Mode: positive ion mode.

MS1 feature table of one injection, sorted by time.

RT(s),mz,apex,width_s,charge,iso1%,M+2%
360,457.399,1.2e4,3,1,24,-
360,337.273,5.8e3,4,1,28,-
360,455.187,4.1e3,4,-,-,-
360,497.199,3.8e3,3,-,-,-
361,318.878,1.1e4,2,-,-,-
361,231.907,7.9e3,10,-,-,-
361,273.955,5.0e3,4,-,-,-
361,100.112,4.7e3,2,-,-,-
361,216.951,3.2e3,19,-,-,-
361,523.342,6.7e3,3,-,-,-
361,308.623,4.1e3,3,2,31,-
361,621.281,1.7e4,3,1,25,-
361,459.354,1.7e4,3,-,-,-
361,566.321,1.6e4,2,1,27,-
361,558.293,1.3e4,2,1,27,-
361,520.873,1.3e4,2,-,-,-
361,483.246,1.1e4,2,-,-,-
361,313.634,1.1e4,3,2,45,-
361,627.294,8.7e3,2,-,-,-
361,330.118,8.7e3,3,2,56,-
361,588.314,7.0e3,3,1,38,-
361,628.292,6.2e3,3,1,29,-
361,542.558,4.8e3,2,-,-,-
361,551.313,4.7e3,2,2,57,-
361,177.954,4.6e3,36,-,-,-
361,550.303,3.4e3,2,2,74,-
361,372.529,3.3e3,2,-,-,-
361,531.325,3.2e3,2,2,83,-
362,327.081,6.4e3,2,-,-,-
362,281.645,4.4e3,3,-,-,-
362,626.270,3.4e3,3,-,-,-
362,237.619,3.9e3,5,-,-,-
363,431.184,3.9e3,3,-,-,-
363,419.168,1.1e4,14,1,23,-
363,431.190,3.6e3,3,-,-,-
363,370.355,5.3e3,26,-,-,-
364,437.180,1.2e4,16,-,-,-
364,289.156,3.9e3,3,-,-,-
365,396.148,3.6e3,7,-,-,-
365,330.336,1.4e4,3,1,20,-
365,217.104,3.4e3,3,-,-,-
365,229.139,3.5e3,9,-,-,-
366,231.910,5.0e3,3,-,-,-
366,126.990,4.1e3,18,-,-,-
366,448.339,1.0e4,3,1,34,-
366,160.987,4.6e3,14,-,-,-
366,236.999,3.8e3,8,-,-,-
367,125.086,4.0e3,8,-,-,-
367,272.933,6.5e3,3,-,-,-
367,235.169,9.1e3,3,-,-,-
367,272.936,6.7e3,3,-,-,-
368,508.340,2.1e4,3,1,22,3
368,255.945,1.0e4,16,-,-,-
368,528.307,3.3e3,3,-,-,-
369,449.196,6.2e3,3,1,18,-
369,492.243,6.1e3,3,1,20,-
369,217.104,3.3e3,3,-,-,-
369,246.623,1.2e4,2,2,27,-
369,476.275,8.6e3,3,1,26,-
369,570.356,7.6e3,3,1,38,-
369,546.356,4.0e3,3,1,28,-
369,506.359,3.8e3,3,-,-,-
370,279.233,1.5e4,4,-,-,-
370,457.204,1.2e4,2,1,20,-
370,279.096,9.2e3,3,-,-,-
370,250.627,8.9e3,3,2,22,-
370,259.661,4.4e3,3,-,-,-
370,240.099,1.9e4,3,-,-,-
370,276.654,1.7e4,3,2,26,-
370,268.660,1.6e4,3,-,-,-
370,478.328,1.6e4,3,-,-,-
370,518.555,1.5e4,2,-,-,-
370,301.633,1.0e4,3,2,42,-
370,484.279,9.4e3,3,1,22,-
370,586.303,5.2e3,3,-,-,-
370,500.244,5.2e3,3,-,-,-
370,318.621,5.1e3,3,-,-,-
370,507.323,4.0e3,2,2,65,-
370,665.260,3.8e3,3,1,38,-
370,502.347,3.4e3,2,-,-,-
370,597.282,2.0e4,3,1,24,-
370,603.299,1.8e4,2,1,29,7
370,336.222,1.4e4,3,1,20,-
370,459.247,1.2e4,2,-,-,-
370,496.859,1.0e4,2,-,-,-
370,280.170,8.9e3,2,2,45,-
370,564.314,8.3e3,3,1,37,-
370,295.195,6.4e3,3,-,-,-
370,318.117,4.8e3,3,-,-,-
370,269.647,4.2e3,3,-,-,-
370,354.233,3.1e3,1,-,-,-
371,452.319,3.3e3,2,-,-,-
371,291.230,3.2e3,3,-,-,-
371,504.344,3.5e3,3,1,28,-
372,236.999,3.7e3,4,-,-,-
372,437.189,4.6e3,3,-,-,-
373,332.329,8.5e3,3,1,24,-
373,184.984,4.0e3,41,-,-,-
374,481.310,3.1e3,3,-,-,-
374,239.665,5.0e3,3,-,-,-
